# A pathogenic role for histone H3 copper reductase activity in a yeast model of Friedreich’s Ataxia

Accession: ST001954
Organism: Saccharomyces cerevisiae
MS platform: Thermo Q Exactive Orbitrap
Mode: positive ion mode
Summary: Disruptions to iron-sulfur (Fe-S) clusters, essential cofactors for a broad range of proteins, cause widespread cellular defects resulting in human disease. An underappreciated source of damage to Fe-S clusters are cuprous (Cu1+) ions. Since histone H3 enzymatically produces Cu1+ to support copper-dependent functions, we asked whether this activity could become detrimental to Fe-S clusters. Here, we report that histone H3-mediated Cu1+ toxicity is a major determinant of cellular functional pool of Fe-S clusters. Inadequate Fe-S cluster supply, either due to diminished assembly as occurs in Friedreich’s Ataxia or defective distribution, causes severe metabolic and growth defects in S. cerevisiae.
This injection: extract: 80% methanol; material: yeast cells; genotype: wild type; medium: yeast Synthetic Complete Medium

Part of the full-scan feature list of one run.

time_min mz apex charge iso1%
3.85 200.0917 2.8e5 - -
3.85 113.0599 2.7e5 - -
3.85 136.1037 2.6e5 - -
3.85 114.0664 2.3e5 - -
3.85 333.1556 2.2e5 - -
3.85 186.2217 1.7e5 - -
3.85 461.2098 1.3e5 - -
3.85 246.1143 1.2e5 - -
3.85 259.0922 1.1e5 - -
3.85 377.2022 1.1e5 - -
3.85 258.0735 1.1e5 - -
3.85 487.2400 8.7e4 - -
3.85 543.2514 7.2e4 - -
3.90 202.1072 6.3e5 1 12
3.90 312.1912 5.5e5 1 20
3.90 103.0543 4.5e5 - -
3.90 220.1290 3.1e5 - -
3.90 220.0828 2.6e5 - -
3.90 257.1496 2.0e5 - -
3.90 220.2038 1.7e5 - -
3.90 453.1869 1.2e5 - -
3.90 552.2516 1.0e5 - -
3.90 98.0233 8.8e4 - -
3.90 238.0708 8.6e4 - -
3.90 509.2016 8.1e4 - -
3.90 484.3230 7.2e4 - -
3.90 247.1416 5.4e4 - -
3.94 385.1963 1.5e6 - -
3.94 193.1313 6.6e5 2 22
3.94 394.2177 4.9e5 - -
3.94 260.1220 3.3e5 - -
3.94 212.1030 3.1e5 - -
3.94 176.6026 3.0e5 - -
3.94 184.0965 2.7e5 - -
3.94 239.1136 2.3e5 - -
3.94 149.0806 2.2e5 - -
3.94 256.1419 2.1e5 - -
3.94 242.6656 1.5e5 - -
3.94 377.2389 1.3e5 - -
3.94 174.0510 1.0e5 - -
